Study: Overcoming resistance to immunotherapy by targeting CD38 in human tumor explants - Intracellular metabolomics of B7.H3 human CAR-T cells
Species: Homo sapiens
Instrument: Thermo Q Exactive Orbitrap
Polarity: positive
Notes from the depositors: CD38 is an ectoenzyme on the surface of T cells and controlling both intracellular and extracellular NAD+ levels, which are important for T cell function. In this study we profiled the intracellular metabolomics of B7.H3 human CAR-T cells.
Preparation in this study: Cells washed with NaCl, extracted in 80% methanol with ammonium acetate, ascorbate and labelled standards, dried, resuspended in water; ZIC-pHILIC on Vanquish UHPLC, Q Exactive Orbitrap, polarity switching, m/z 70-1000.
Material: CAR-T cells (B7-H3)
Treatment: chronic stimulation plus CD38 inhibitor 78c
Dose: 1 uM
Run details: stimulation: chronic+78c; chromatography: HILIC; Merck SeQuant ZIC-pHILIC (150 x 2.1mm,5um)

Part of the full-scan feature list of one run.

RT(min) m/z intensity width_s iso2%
2.22 287.233 6.5e5 6 -
2.22 234.097 6.5e5 22 -
2.22 200.145 6.5e5 12 -
2.22 257.114 6.3e5 8 -
2.22 255.135 6.0e5 8 -
2.22 310.213 6.0e5 10 -
2.22 210.088 5.6e5 16 -
2.22 241.118 5.6e5 35 -
2.22 145.072 5.6e5 5 -
2.22 198.149 5.5e5 6 -
2.22 129.066 5.5e5 6 -
2.22 223.140 5.3e5 10 -
2.22 135.067 5.2e5 6 -
2.22 304.093 4.6e5 10 -
2.22 257.150 4.3e5 10 -
2.22 125.107 4.1e5 34 -
2.22 252.108 4.0e5 12 -
2.22 189.064 3.9e5 15 -
2.22 253.119 3.8e5 5 -
2.22 242.103 3.6e5 7 -
2.22 225.160 3.3e5 14 -
2.22 131.118 3.0e5 8 -
2.23 341.098 7.0e5 20 -
2.23 341.171 7.0e5 15 -
2.23 167.093 6.6e5 8 -
2.23 156.102 3.4e5 36 -
2.23 199.001 3.0e5 9 -
2.25 196.097 5.2e5 13 -
2.27 269.113 1.1e6 22 -
2.27 244.082 7.4e5 19 -
2.27 186.113 2.6e5 16 -
2.29 274.092 2.0e6 13 -
2.29 213.099 1.7e6 28 -
2.29 234.077 1.2e6 27 -
2.29 133.076 6.7e5 22 -
2.29 241.071 6.4e5 21 -
2.29 211.046 5.2e5 24 -
2.29 240.064 4.6e5 17 -
2.29 206.045 4.5e5 21 -
2.29 133.086 4.3e5 19 -
2.29 239.078 3.7e5 12 -
2.29 263.103 2.6e5 12 -
2.31 279.098 1.7e6 24 -
2.31 251.122 5.3e5 21 -
2.31 305.077 4.4e5 17 -
2.31 222.156 3.0e5 20 -
2.33 184.061 2.4e6 13 -
2.33 217.105 2.2e6 14 -
2.33 169.061 1.6e6 14 -
2.33 283.030 1.1e6 25 -
2.33 233.103 9.9e5 16 -
2.33 200.056 8.3e5 12 -
2.33 194.085 8.1e5 23 -
2.33 201.040 6.1e5 13 -
2.33 255.061 3.7e5 24 -
2.33 293.038 3.5e5 23 -
2.33 237.087 3.0e5 35 -
2.33 191.082 2.9e5 15 -
2.33 332.331 2.5e5 34 -
2.35 212.149 1.0e6 15 -
2.35 180.066 8.1e5 20 -
2.35 139.123 6.6e5 14 -
2.35 140.034 3.4e5 14 -
2.35 158.081 3.1e5 90 -
2.35 308.088 2.5e5 23 -
2.37 167.073 3.6e5 21 -
2.37 334.104 2.4e5 15 -
2.39 270.109 1.7e6 19 -
2.39 241.082 1.5e6 24 -
2.39 423.151 9.3e5 30 -
2.39 342.093 8.5e5 30 -
2.39 179.082 4.3e5 34 -
2.39 280.093 2.9e5 37 -
2.39 145.050 2.8e5 19 -
2.41 138.079 1.8e6 10 -
2.41 156.066 1.8e6 12 -
2.41 85.076 1.5e6 9 -
2.41 121.076 1.4e6 16 -
2.41 199.072 1.2e6 19 -
2.41 139.087 1.1e6 19 -
2.41 169.134 1.0e6 19 -
2.41 178.061 7.8e5 13 -
2.41 177.066 7.7e5 28 -
2.41 171.065 6.3e5 13 -
2.41 308.124 5.8e5 28 -
2.41 328.150 5.5e5 27 -
2.41 174.113 4.1e5 36 -
2.41 277.043 3.5e5 20 -
2.43 201.076 8.5e5 14 -
2.43 154.050 6.3e5 19 -
2.43 215.978 2.6e5 9 -
2.45 193.098 3.5e5 15 -
2.47 238.119 1.6e6 17 -
2.47 85.040 6.3e5 12 -
2.47 271.056 6.2e5 21 -
2.47 155.045 6.0e5 14 -
2.47 167.089 5.8e5 15 -
2.47 173.129 3.7e5 21 -
2.49 203.103 1.1e6 20 -
2.49 165.066 8.9e5 53 -
2.49 136.063 7.6e5 14 -
2.49 124.076 7.3e5 14 -
2.49 277.082 5.6e5 20 -
2.49 120.068 4.6e5 19 -
2.49 160.076 3.8e5 12 -
2.49 197.081 3.3e5 13 -
2.49 209.081 3.1e5 17 -
2.50 267.098 1.5e6 17 -
2.50 220.082 7.1e5 14 -
2.50 144.066 6.5e5 17 -
2.50 172.097 3.9e5 43 -
2.50 428.130 3.7e5 23 -
2.50 203.055 3.6e5 13 -
2.52 222.053 2.0e6 12 -
2.52 198.053 1.9e6 12 -
2.52 295.092 7.4e5 23 -
2.52 148.061 2.8e5 13 -
2.52 185.045 2.6e5 17 -
2.52 272.076 2.4e5 19 -
2.56 222.040 1.1e6 16 -
2.56 317.074 6.8e5 15 -
2.56 257.063 3.9e5 15 -
2.58 236.103 6.9e5 29 -
2.58 138.091 4.7e5 14 -
2.58 285.108 4.1e5 19 -
2.58 287.087 2.6e5 28 -
2.60 197.092 2.3e6 28 -
2.60 182.081 1.3e6 14 -
2.60 85.076 9.6e5 8 -
2.60 126.103 7.2e5 5 -
2.60 175.087 5.3e5 13 -
2.60 322.103 4.0e5 44 -
2.60 157.072 3.4e5 19 -
2.62 153.066 1.4e6 19 -
2.62 271.043 5.9e5 13 -
2.64 127.050 1.9e6 13 -
2.64 230.066 5.9e5 13 -
2.64 260.076 4.0e5 31 -
2.66 194.093 1.6e6 20 -
2.66 229.071 6.5e5 15 -
2.66 113.035 5.1e5 13 -
2.66 116.017 4.9e5 12 -
2.66 243.106 3.8e5 17 -
2.66 112.076 3.6e5 20 -
2.66 110.060 3.4e5 17 -
2.68 183.113 5.7e5 27 -
2.70 130.086 8.5e5 20 -
2.70 242.284 6.9e5 23 -
2.72 110.024 2.2e6 18 -
2.72 228.048 2.2e6 20 -
2.72 98.071 1.5e6 11 -
2.72 268.129 1.1e6 45 -
2.72 137.082 1.1e6 6 -
2.72 89.060 1.1e6 14 -
2.72 182.045 7.5e5 26 -
2.72 189.114 5.2e5 19 -
2.72 155.093 4.2e5 6 -
2.72 156.077 4.0e5 12 -
2.72 432.115 3.0e5 16 -
2.72 298.111 2.9e5 43 -
2.72 206.139 2.7e5 15 -
2.72 194.104 2.6e5 8 -
2.72 205.058 2.4e5 12 -
2.74 157.097 7.0e5 16 -
2.74 184.084 5.9e5 14 -
2.76 256.082 8.5e5 16 -
2.76 198.076 7.0e5 31 -
2.76 304.300 3.3e5 48 -
2.76 253.082 2.6e5 29 -
2.78 186.096 1.7e6 22 -
2.78 146.045 1.4e6 9 -
2.78 171.048 9.8e5 20 -
2.78 283.092 9.0e5 15 -
2.78 206.103 4.1e5 23 -
2.78 299.087 3.1e5 42 -
2.80 297.108 1.8e6 34 -
2.80 228.087 8.6e5 26 -
2.80 187.060 7.9e5 14 -
2.80 273.108 5.5e5 28 -
2.80 205.097 5.2e5 15 -
2.80 250.092 4.4e5 15 -
2.80 298.097 3.8e5 14 -
2.80 292.029 3.7e5 13 -
2.80 210.076 3.7e5 18 -
2.80 166.040 3.4e5 12 -
2.80 327.066 3.4e5 14 -
2.82 131.082 4.8e5 14 -
2.82 307.092 3.8e5 21 -
2.82 223.093 3.2e5 20 -
2.82 157.050 2.8e5 14 -
2.82 140.107 2.7e5 26 -
2.82 219.124 2.6e5 32 -
2.83 102.055 1.8e6 4 -
2.83 85.076 1.0e6 11 -
2.83 103.087 5.0e5 11 -
2.83 140.034 2.9e5 26 -
2.85 166.090 1.2e6 13 -
2.85 166.104 8.9e5 41 -
2.85 266.114 8.5e5 57 -
2.85 157.170 6.7e5 51 -
2.85 176.056 3.6e5 14 -
2.85 235.108 2.6e5 16 -
2.85 281.113 2.6e5 36 -
2.85 166.111 2.5e5 8 -
2.87 202.180 2.3e6 22 -
2.87 107.060 7.9e5 36 -
2.87 166.107 5.4e5 22 -
2.87 199.108 4.6e5 26 -
2.87 189.096 4.1e5 14 -
2.87 253.118 2.6e5 29 -
2.89 225.087 1.6e6 22 -
2.89 100.076 1.6e6 21 -
2.89 110.071 1.3e6 22 -
2.89 108.044 4.2e5 26 -
2.89 155.101 2.6e5 16 -
2.89 128.143 2.4e5 142 -
2.91 182.093 2.4e6 22 8
2.91 167.095 2.1e6 42 -
2.91 138.055 1.7e6 21 -
2.91 162.103 1.4e6 20 -
2.91 280.102 1.0e6 25 -
2.91 142.050 9.2e5 15 -
2.91 262.092 6.8e5 27 -
2.91 143.045 5.7e5 13 -
2.91 329.098 4.4e5 70 -
2.91 254.063 4.4e5 13 -
2.91 320.124 2.9e5 55 -
2.93 196.061 8.4e5 29 -
2.93 217.071 3.9e5 19 -
2.93 227.055 3.5e5 34 -
2.95 166.091 1.3e6 27 -
2.95 252.108 5.6e5 18 -
2.95 166.041 3.9e5 25 -
2.95 206.029 3.4e5 8 -
2.97 227.066 2.4e6 21 -
2.97 127.055 1.2e6 11 -
2.97 118.050 7.3e5 8 -
2.97 208.072 6.6e5 13 -
2.97 327.119 3.7e5 16 -
2.97 267.145 3.3e5 32 -
2.97 265.071 3.0e5 11 -
2.99 126.103 1.0e6 6 -
2.99 111.092 8.9e5 5 -
2.99 231.098 7.9e5 14 -
2.99 242.223 6.3e5 58 -
2.99 276.071 4.2e5 12 -
2.99 125.035 4.0e5 19 -
2.99 336.119 3.8e5 23 -
2.99 135.078 3.3e5 9 -
2.99 84.045 3.1e5 19 -
2.99 89.071 2.9e5 12 -
2.99 197.045 2.5e5 18 -
2.99 168.098 2.5e5 35 -
3.01 116.071 1.8e6 14 -
3.01 244.082 7.2e5 27 -
3.01 166.086 3.6e5 42 -
3.03 180.077 9.2e5 12 -
3.03 244.095 6.4e5 15 -
3.03 242.066 6.1e5 22 -
3.03 244.118 6.0e5 18 -
3.03 235.081 4.0e5 14 -
3.03 166.154 3.8e5 19 -
3.03 141.102 2.8e5 29 -
3.03 79.021 2.4e5 6 -
3.05 169.061 1.2e6 14 -
3.05 228.269 1.1e6 27 -
3.05 139.050 8.8e5 37 -
3.05 114.055 5.6e5 18 -
3.05 257.063 2.7e5 9 -
3.05 159.077 2.5e5 11 -
3.07 228.098 9.8e5 19 -
3.07 243.087 4.6e5 16 -
3.07 242.102 3.9e5 14 -
3.07 243.081 2.8e5 7 -
3.07 88.039 2.6e5 16 -
3.07 262.119 2.5e5 32 -
3.09 294.076 6.0e5 19 -
3.09 215.066 4.3e5 16 -
3.09 220.119 3.2e5 19 -
3.09 392.288 2.5e5 162 -
3.09 169.108 2.4e5 7 -
3.11 290.069 1.0e6 19 -
3.11 259.092 2.7e5 29 -
3.11 270.109 2.7e5 20 -
3.13 211.072 1.3e6 18 -
3.13 339.130 6.6e5 29 -
3.13 286.091 3.8e5 28 -
3.13 312.051 2.6e5 22 -
3.15 164.082 1.8e6 37 -
3.15 97.076 1.5e6 16 -
3.15 222.087 5.6e5 19 -
3.15 218.103 5.0e5 19 -
3.15 97.040 2.9e5 10 -
3.17 264.108 2.4e6 22 -
3.17 296.060 1.2e6 13 -
3.17 130.050 5.2e5 23 -
3.17 193.084 2.6e5 10 -
3.17 229.272 2.4e5 27 -
3.19 160.061 1.7e6 19 -
3.19 355.064 1.6e6 14 -
3.19 103.087 1.4e6 6 -
3.19 132.066 7.4e5 14 -
3.19 218.066 7.4e5 13 -
3.19 112.039 6.8e5 13 -
3.19 119.061 3.1e5 20 -
3.20 98.071 2.3e6 5 -
3.20 156.029 9.1e5 12 -
3.20 125.090 4.7e5 6 -
3.22 144.982 2.2e6 35 -
3.22 168.066 2.1e6 14 -
3.22 174.076 1.9e6 15 -
3.22 218.083 1.7e6 12 -
3.22 246.097 1.7e6 21 -
3.22 234.097 1.4e6 23 -
3.22 146.980 1.2e6 16 -
3.22 248.113 1.0e6 20 -
3.22 212.103 9.8e5 34 -
3.22 180.087 9.4e5 15 -
3.22 253.082 6.7e5 14 -
3.22 224.103 6.7e5 35 -
3.22 257.113 6.2e5 32 -
3.22 268.093 5.4e5 23 -
3.22 146.081 3.5e5 21 -
3.22 217.087 3.5e5 10 -
3.22 188.128 2.6e5 72 -
3.24 245.113 1.8e6 18 -
3.24 313.103 1.4e6 16 -
3.24 171.149 1.1e6 22 -
3.24 196.108 9.6e5 35 -
3.24 150.055 6.5e5 12 -
3.24 233.092 3.9e5 14 -
3.24 295.064 3.1e5 12 -
3.26 230.102 7.8e5 21 -
3.26 189.083 4.4e5 26 -
3.26 110.060 2.8e5 42 -
3.28 173.056 2.7e5 14 -
3.30 172.061 2.3e6 13 -
3.30 198.076 5.2e5 21 -
3.30 185.111 3.5e5 16 -
3.32 140.071 2.4e6 13 -
3.32 144.102 9.0e5 27 -
3.32 230.066 3.9e5 22 -
3.32 261.060 2.6e5 18 -
3.32 166.155 2.4e5 25 -
3.34 248.076 7.9e5 15 -
3.34 303.071 3.2e5 16 -
3.36 212.056 5.3e5 20 -
3.36 214.119 3.5e5 25 -
3.36 164.067 2.5e5 15 -
3.38 330.082 3.0e5 15 -
3.38 226.071 2.6e5 46 -
3.40 187.108 2.1e6 16 -
3.40 244.154 7.9e5 25 -
3.42 205.082 1.2e6 35 -
3.42 210.088 5.5e5 40 -
3.44 301.103 2.4e6 33 -
3.44 272.060 1.8e6 12 -
3.44 254.063 7.9e5 14 -
3.44 325.129 7.1e5 11 -
3.44 185.056 6.4e5 18 -
3.44 260.076 4.8e5 19 -
3.44 474.189 3.7e5 8 -
3.44 336.119 3.5e5 21 -
3.44 256.093 3.4e5 32 -
3.44 128.034 2.4e5 13 -
3.46 430.099 7.8e5 11 -
3.46 277.016 6.3e5 12 -
3.46 217.071 5.0e5 20 -
3.46 255.098 4.7e5 23 -
3.46 291.088 2.9e5 8 -
3.46 276.019 2.5e5 9 -
3.48 271.064 4.8e5 12 -
3.48 255.034 4.7e5 12 -
3.48 309.099 4.3e5 9 -
3.48 429.103 4.0e5 11 -
3.48 310.103 4.0e5 47 -
3.48 185.083 4.0e5 9 -
3.48 275.087 2.5e5 21 -
3.50 122.071 2.2e6 11 -
3.50 151.098 2.1e6 5 -
3.50 207.124 2.1e6 21 -
3.50 154.098 1.9e6 5 -
3.50 179.093 1.6e6 5 -
3.50 193.109 1.5e6 5 -
3.50 163.098 1.5e6 5 -
3.50 175.098 1.4e6 5 -
3.50 249.135 1.4e6 5 -
3.50 149.082 1.4e6 5 -
3.50 239.066 1.3e6 21 -
3.50 170.093 1.3e6 5 -
3.50 123.067 1.3e6 6 -
3.50 343.131 1.2e6 12 -
3.50 155.093 1.2e6 8 -
3.50 150.103 1.1e6 5 -
3.50 181.109 1.1e6 5 -
3.50 168.113 1.0e6 5 -
3.50 126.103 1.0e6 7 -
3.50 169.108 9.8e5 8 -
3.50 111.092 9.5e5 6 -
3.50 139.098 9.4e5 5 -
